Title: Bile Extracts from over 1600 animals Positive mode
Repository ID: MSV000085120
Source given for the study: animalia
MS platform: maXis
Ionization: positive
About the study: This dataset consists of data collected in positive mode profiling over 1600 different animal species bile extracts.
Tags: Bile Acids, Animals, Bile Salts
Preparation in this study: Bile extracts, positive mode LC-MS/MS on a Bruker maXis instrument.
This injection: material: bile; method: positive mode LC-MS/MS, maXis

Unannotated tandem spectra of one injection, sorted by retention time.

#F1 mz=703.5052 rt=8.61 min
ProductMz:
158.966,184.071,200.910,209.114,223.120,226.946,237.120,237.139,261.148,262.149,289.113,289.178,295.154,296.902,323.181,324.182,389.232,701.478
I(rel):
17,100,11,14,10,56,13,12,32,18,10,39,24,10,40,14,10,17

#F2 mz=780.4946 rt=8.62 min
ProductMz:
146.980,184.073,185.074,200.957,226.949,441.220,507.701,575.499,577.523,597.471,598.485,599.490,721.472,722.422,722.478,723.489,724.464,724.520
I(rel):
37,100,8,11,17,6,7,9,7,21,13,22,19,6,16,14,7,11

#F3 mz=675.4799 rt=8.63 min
ProductMz:
200.953,209.083,209.113,210.110,221.113,235.090,235.128,237.148,251.128,264.131,265.142,295.095,295.147,296.155,333.245,336.927,363.202,675.472
I(rel):
95,16,100,15,56,12,62,11,11,66,23,17,74,16,28,12,20,14

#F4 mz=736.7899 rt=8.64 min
ProductMz:
183.053,184.074,185.078,200.954,209.110,224.134,226.954,235.128,237.140,249.143,270.008,326.900,365.235,394.879,421.241,437.239,481.282,734.525
I(rel):
7,100,6,31,10,6,18,6,7,6,6,8,6,12,6,6,6,9

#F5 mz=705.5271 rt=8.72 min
ProductMz:
158.964,184.073,200.951,209.116,221.121,226.951,235.129,237.145,238.150,249.145,263.160,265.139,276.164,293.170,295.151,361.245,363.284,365.238
I(rel):
15,56,21,63,21,37,58,65,15,16,100,38,15,31,16,14,28,16

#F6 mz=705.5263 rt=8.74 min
ProductMz:
184.070,200.950,209.087,209.114,221.117,226.953,235.130,237.143,249.147,263.161,264.163,265.145,276.177,293.174,323.170,363.285,365.229,393.260
I(rel):
34,19,19,45,30,62,37,77,38,100,28,59,20,40,20,20,27,21

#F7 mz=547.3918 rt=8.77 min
ProductMz:
184.891,211.089,225.108,226.113,226.874,253.077,253.139,254.140,255.150,317.243,345.271,545.333,545.388
I(rel):
2,5,100,17,2,3,91,17,2,3,4,2,3

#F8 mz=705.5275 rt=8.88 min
ProductMz:
158.966,184.070,200.953,209.115,221.116,226.951,235.132,237.143,249.142,263.160,264.135,292.162,295.150,323.185,324.182,333.237,365.223,391.243
I(rel):
24,38,30,71,34,100,24,43,42,37,21,24,63,36,18,14,16,13

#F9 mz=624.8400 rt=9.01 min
ProductMz:
158.965,200.954,216.918,218.919,226.950,331.956,333.946,393.971,475.977,476.009,477.974,540.013,541.010,558.017,558.481,621.949,622.022,623.027
I(rel):
9,5,10,5,18,5,4,6,4,4,6,15,5,9,6,13,100,20

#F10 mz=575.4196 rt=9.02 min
ProductMz:
135.001,158.953,184.889,190.917,196.951,200.957,216.923,226.950,244.943,253.077,253.140,254.140,294.171,304.995,336.917
I(rel):
12,8,7,6,4,11,10,4,4,4,100,22,4,4,4

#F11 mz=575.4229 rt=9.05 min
ProductMz:
135.006,158.968,184.887,200.921,200.950,226.942,234.951,253.139,254.146,274.921,304.975,345.249,505.209,573.424,575.430
I(rel):
15,5,15,8,8,5,7,100,13,5,6,5,8,6,13

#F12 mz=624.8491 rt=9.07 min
ProductMz:
158.966,200.953,216.926,218.921,226.953,329.955,351.961,393.963,455.982,475.979,477.980,540.000,541.002,558.005,559.022,559.492,622.028,623.033
I(rel):
7,8,6,7,10,3,3,3,6,4,7,21,4,3,3,3,100,20

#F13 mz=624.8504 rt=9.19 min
ProductMz:
158.961,200.944,208.973,216.920,218.901,218.926,226.953,294.928,329.952,393.950,413.969,457.972,477.962,477.990,540.008,558.016,622.025,623.031
I(rel):
12,5,3,17,3,3,22,3,3,5,3,6,7,9,15,5,100,25

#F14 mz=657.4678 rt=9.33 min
ProductMz:
158.962,189.091,190.090,200.948,205.124,216.923,218.916,221.114,226.947,235.133,249.147,275.124,276.114,329.204,333.246,345.205,349.234,377.268
I(rel):
6,21,6,21,5,16,10,14,27,30,6,100,17,5,6,21,6,6

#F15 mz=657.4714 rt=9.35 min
ProductMz:
134.998,158.963,189.090,200.952,206.895,216.920,221.114,226.954,235.129,237.110,275.124,276.132,277.158,303.162,345.160,345.201,346.208,377.244
I(rel):
7,9,16,20,7,23,30,11,25,7,100,22,6,6,7,33,8,7

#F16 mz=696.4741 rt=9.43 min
ProductMz:
158.966,162.047,200.938,200.956,216.922,218.915,226.953,294.931,311.297,352.894,354.882,560.350,560.500,561.502,562.504
I(rel):
3,3,6,5,7,5,13,3,2,2,2,7,100,35,12

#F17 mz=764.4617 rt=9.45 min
ProductMz:
134.998,158.965,184.078,200.933,216.924,218.924,226.952,270.979,286.913,294.941,352.888,354.901,362.921,420.877,560.447,560.499,561.391,561.501
I(rel):
4,65,8,9,20,16,100,4,5,4,6,5,8,4,8,21,4,7

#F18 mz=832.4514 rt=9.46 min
ProductMz:
158.898,158.963,200.941,216.919,218.913,226.950,227.943,227.959,228.954,294.944,301.909,352.901,354.886,362.927,488.877,557.864,560.484,561.507
I(rel):
2,37,3,8,10,100,3,4,3,5,2,4,4,5,3,2,14,5

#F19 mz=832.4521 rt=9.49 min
ProductMz:
146.980,158.963,184.885,200.951,216.849,216.916,218.909,226.952,294.941,352.898,353.910,362.924,420.887,422.962,488.865,532.927,560.503,561.516
I(rel):
6,38,6,9,5,21,16,100,11,8,5,9,11,7,7,5,10,5

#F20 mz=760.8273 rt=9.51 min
ProductMz:
158.961,184.071,200.951,209.110,216.919,218.921,226.953,270.978,286.908,291.911,294.921,294.942,352.899,354.896,362.930,422.875,430.913,556.875
I(rel):
25,16,7,5,27,17,100,5,5,4,4,5,13,4,6,7,10,4

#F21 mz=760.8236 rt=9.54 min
ProductMz:
109.096,132.976,134.999,158.966,184.073,200.954,216.924,218.926,219.010,226.953,294.936,352.893,354.902,362.920,420.851,420.878,560.469,562.517
I(rel):
4,5,4,33,51,17,53,16,4,100,7,12,4,12,4,10,8,4

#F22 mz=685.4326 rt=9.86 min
ProductMz:
226.949,685.434
I(rel):
1,100

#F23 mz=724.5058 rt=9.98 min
ProductMz:
158.964,200.948,216.920,218.913,226.953,270.983,352.892,588.450,588.530,589.533,590.546,685.355,685.434,686.357,686.444,687.445,721.604,722.599
I(rel):
3,3,11,3,19,3,3,4,44,12,4,14,100,4,42,5,5,4

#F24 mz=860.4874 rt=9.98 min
ProductMz:
158.962,198.133,199.130,200.938,200.952,216.926,218.912,226.950,243.950,270.972,294.937,312.940,336.917,352.891,588.500,588.526,589.479,721.606
I(rel):
33,5,6,4,5,9,5,100,4,7,5,5,5,11,6,7,4,5

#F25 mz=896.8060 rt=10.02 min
ProductMz:
135.002,158.965,200.954,216.924,218.917,226.954,227.950,244.958,294.921,352.903,354.900,362.831,362.932,420.856,420.892,430.919,488.882,608.891
I(rel):
9,44,21,40,21,100,8,8,8,40,10,7,22,12,16,20,14,8

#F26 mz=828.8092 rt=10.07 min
ProductMz:
109.094,158.965,200.950,216.920,218.920,226.951,227.955,275.904,284.911,294.930,352.898,354.896,362.925,420.885,422.876,430.912,488.870,490.815
I(rel):
5,28,11,29,19,100,8,6,6,8,25,19,20,23,7,12,12,5

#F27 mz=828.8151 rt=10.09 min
ProductMz:
158.966,200.952,216.922,218.924,226.949,270.978,284.916,294.934,301.136,336.923,352.895,354.891,362.925,363.929,420.871,430.913,488.865,695.579
I(rel):
16,7,43,8,100,9,6,5,7,15,22,6,16,6,17,10,7,6

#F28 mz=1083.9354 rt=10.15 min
ProductMz:
200.937,226.950,270.974,336.929,362.925,404.918,406.951,410.849,430.914,472.895,474.944,540.887,553.457,554.455,555.446,608.882,610.881,744.832
I(rel):
5,10,5,3,3,5,3,3,3,5,5,3,100,33,6,3,3,3

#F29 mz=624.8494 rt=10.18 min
ProductMz:
158.966,216.923,218.918,226.908,226.949,227.958,290.924,294.942,393.945,413.970,415.974,475.990,477.975,540.021,558.019,621.938,622.027,623.036
I(rel):
32,45,9,4,56,9,5,5,6,9,6,4,6,17,9,11,100,32

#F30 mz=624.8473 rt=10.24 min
ProductMz:
148.038,150.940,158.966,216.922,218.920,226.952,227.950,311.293,393.968,421.224,455.982,475.965,477.992,540.005,558.009,621.908,622.033,623.033
I(rel):
4,4,37,45,15,74,8,5,7,4,5,4,11,22,5,7,100,20

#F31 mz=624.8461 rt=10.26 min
ProductMz:
148.936,158.963,200.919,200.953,216.923,218.919,226.950,331.950,340.350,352.894,393.963,413.951,457.973,475.995,540.000,541.012,622.025,623.007
I(rel):
6,42,5,13,49,13,92,7,5,5,5,5,6,5,21,7,100,20

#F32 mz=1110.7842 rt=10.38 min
ProductMz:
158.957,216.926,226.953,270.977,294.943,298.026,352.881,362.930,430.858,430.907,498.908,566.886,568.885,634.885,702.832,702.869,770.848,838.851
I(rel):
18,9,100,9,9,8,9,53,12,73,26,31,7,23,9,10,16,7

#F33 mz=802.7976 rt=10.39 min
ProductMz:
135.001,158.946,158.968,200.954,216.913,218.925,226.952,227.942,255.980,270.009,270.975,294.933,328.927,338.953,362.927,430.915,462.893,498.914
I(rel):
10,5,7,19,4,5,100,5,4,6,9,7,5,4,13,13,4,4

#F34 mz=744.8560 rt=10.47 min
ProductMz:
134.020,135.000,158.961,200.951,216.911,218.912,226.920,226.949,268.949,269.996,270.978,311.925,336.923,341.030,404.903,472.883,542.965,544.312
I(rel):
6,12,12,100,12,5,5,22,7,10,40,5,36,5,10,4,5,5

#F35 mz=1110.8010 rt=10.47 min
ProductMz:
158.961,200.945,226.952,270.969,294.939,362.865,362.919,430.913,475.902,498.891,499.898,566.900,624.846,634.830,634.884,702.846,702.889,770.813
I(rel):
7,12,100,7,11,9,41,69,8,29,9,25,10,8,17,7,12,9

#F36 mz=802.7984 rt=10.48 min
ProductMz:
134.991,158.964,200.927,200.949,216.905,218.918,226.905,226.950,260.947,270.978,294.940,325.203,362.921,394.881,430.916,446.895,472.884,566.886
I(rel):
6,32,7,22,8,7,15,100,13,16,10,8,28,6,6,7,6,7

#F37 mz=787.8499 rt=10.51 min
ProductMz:
158.963,175.958,184.070,200.950,216.920,218.906,226.951,228.972,243.941,244.983,250.934,310.989,311.017,312.045,379.916,430.918,566.895,785.660
I(rel):
16,8,100,15,11,7,53,8,13,14,7,8,6,6,11,7,7,10

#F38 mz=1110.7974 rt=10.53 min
ProductMz:
158.961,200.955,216.924,226.950,270.977,294.938,354.883,362.840,362.924,430.911,431.917,498.835,498.897,566.892,634.873,702.859,770.840,770.871
I(rel):
25,9,11,100,11,21,9,8,44,68,9,8,18,34,17,14,9,11

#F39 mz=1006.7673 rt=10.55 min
ProductMz:
158.960,200.949,216.907,216.935,226.951,227.952,270.975,276.975,294.937,326.894,362.927,404.898,430.913,498.905,556.835,594.836,598.848,693.835
I(rel):
8,4,4,8,100,6,10,4,9,7,22,4,25,6,7,4,5,5

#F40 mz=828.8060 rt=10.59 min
ProductMz:
135.000,158.965,200.953,216.923,218.916,226.950,243.941,270.982,284.910,294.944,352.892,354.898,362.927,404.915,420.882,420.929,430.915,488.885
I(rel):
12,23,16,34,17,100,7,10,7,13,18,12,16,9,19,8,21,7

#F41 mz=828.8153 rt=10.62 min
ProductMz:
158.968,200.950,216.921,218.918,226.907,226.953,270.976,284.913,286.907,294.941,336.919,352.892,354.891,362.910,420.893,422.881,430.882,430.915
I(rel):
23,6,22,14,7,100,9,7,4,10,10,34,11,9,20,4,4,7

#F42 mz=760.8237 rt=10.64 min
ProductMz:
135.003,158.965,184.068,200.947,216.884,216.920,217.934,218.917,226.949,228.953,284.916,294.941,336.920,352.894,362.921,420.887,421.135,422.884
I(rel):
4,10,5,6,6,29,5,21,100,4,4,7,5,19,8,6,4,6

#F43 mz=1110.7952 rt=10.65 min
ProductMz:
135.002,158.962,226.951,227.957,243.919,270.977,294.909,294.935,362.925,404.910,430.913,431.914,498.854,498.897,566.882,568.894,634.881,702.871
I(rel):
11,23,100,9,7,11,11,9,41,8,50,7,7,45,21,7,12,11

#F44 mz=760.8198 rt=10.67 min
ProductMz:
156.982,158.965,184.071,200.952,213.015,216.922,218.884,218.917,226.949,284.903,286.908,294.933,336.902,352.887,353.912,354.895,362.898,420.895
I(rel):
5,29,14,12,5,45,7,31,100,5,6,9,6,24,5,7,5,7

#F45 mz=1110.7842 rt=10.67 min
ProductMz:
158.957,167.983,216.930,226.904,226.949,227.947,270.972,294.933,362.923,420.875,430.823,430.913,498.897,566.886,567.929,634.845,702.852,770.857
I(rel):
9,6,6,11,100,6,12,10,37,6,8,72,32,27,6,6,13,8

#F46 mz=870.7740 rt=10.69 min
ProductMz:
134.997,158.964,162.028,200.951,226.949,227.962,268.924,270.972,294.936,312.054,326.884,362.864,362.929,392.882,430.916,498.882,528.854,597.233
I(rel):
10,22,5,15,100,5,7,12,9,6,9,6,12,8,21,5,7,6

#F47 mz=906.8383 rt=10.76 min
ProductMz:
158.964,216.924,223.077,226.952,227.951,270.983,294.945,362.854,362.928,363.926,364.915,422.877,430.918,432.931,498.891,566.892,634.845,634.910
I(rel):
7,6,3,100,3,3,10,3,27,5,2,2,26,3,7,6,3,2

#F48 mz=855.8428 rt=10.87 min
ProductMz:
135.003,158.962,200.954,216.928,226.905,226.952,243.941,244.984,270.977,294.932,310.923,312.043,312.988,362.924,379.918,430.874,430.911,447.902
I(rel):
8,13,15,7,10,100,13,8,15,6,6,13,11,13,12,7,12,25

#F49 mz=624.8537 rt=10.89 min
ProductMz:
158.966,176.069,216.922,218.920,226.950,264.274,270.968,329.965,331.959,354.885,393.961,455.971,477.922,477.996,540.009,558.010,622.034,623.036
I(rel):
20,5,40,8,45,7,7,8,11,6,7,6,5,11,20,9,100,23

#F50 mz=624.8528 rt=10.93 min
ProductMz:
135.004,158.961,200.953,216.921,218.922,226.947,264.270,331.926,393.971,413.975,421.235,455.990,477.981,540.004,558.012,621.932,622.033,623.030
I(rel):
9,19,9,28,15,29,8,6,7,8,12,7,11,19,7,11,100,24

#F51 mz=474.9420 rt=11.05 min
ProductMz:
135.004,137.007,172.038,200.953,202.982,473.298
I(rel):
100,5,5,13,8,5

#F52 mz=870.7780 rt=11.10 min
ProductMz:
123.113,132.986,158.959,200.952,226.953,270.985,271.975,294.940,336.914,362.930,394.894,430.902,465.205,498.904,598.899,735.585,736.596,867.686
I(rel):
5,5,9,5,100,12,6,15,5,20,5,9,6,13,5,7,6,5

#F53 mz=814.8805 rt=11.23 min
ProductMz:
135.002,158.966,176.069,200.949,226.952,228.947,243.944,269.990,270.974,275.077,293.205,312.950,336.924,362.919,446.899,472.927,474.938,679.457
I(rel):
19,16,6,23,52,6,9,9,100,6,7,7,20,6,6,7,10,6

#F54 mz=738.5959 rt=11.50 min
ProductMz:
135.000,158.963,200.947,202.047,216.924,226.950,227.952,243.874,270.975,294.942,362.934,670.449,670.609,671.616,672.620,735.585,735.615,736.607
I(rel):
6,14,9,4,4,51,5,4,5,6,5,8,100,41,18,6,8,8

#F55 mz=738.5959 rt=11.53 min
ProductMz:
135.003,158.966,176.061,226.869,226.951,270.971,294.945,362.921,402.980,670.442,670.506,670.609,671.600,672.546,672.624,735.595,736.578,736.621
I(rel):
6,23,5,5,48,17,7,8,5,9,16,100,44,5,13,6,7,5

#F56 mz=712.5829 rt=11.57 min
ProductMz:
135.004,158.964,226.948,243.997,264.228,430.921,644.375,644.438,644.589,645.510,645.596,646.583
I(rel):
7,8,14,6,4,5,5,7,100,9,49,13

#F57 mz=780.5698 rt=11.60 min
ProductMz:
135.040,158.962,176.065,200.952,226.947,243.943,266.953,270.978,644.392,644.595,645.519,645.579,646.592
I(rel):
4,16,4,7,25,5,4,4,4,100,6,35,13

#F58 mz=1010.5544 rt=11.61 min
ProductMz:
135.003,156.812,158.962,226.953,227.966,230.962,270.969,294.934,358.933,362.926,430.913,498.894,566.910,634.890,644.600,671.607,770.859
I(rel):
8,4,11,100,4,4,6,13,4,13,20,12,6,6,7,4,4

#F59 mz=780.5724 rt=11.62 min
ProductMz:
154.984,158.965,176.078,184.073,200.955,226.953,264.251,270.983,306.938,362.925,375.023,404.911,436.982,437.185,644.586,645.595,646.607,735.603
I(rel):
4,19,5,4,7,22,5,6,5,5,6,4,5,5,100,35,14,4

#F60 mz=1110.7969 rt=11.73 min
ProductMz:
226.905,226.952,256.965,294.932,362.924,430.857,430.913,431.922,474.938,498.898,499.903,566.867,567.895,634.870,702.862,703.867,770.794,770.842
I(rel):
4,100,6,9,43,9,43,9,4,49,9,20,6,13,8,5,8,6
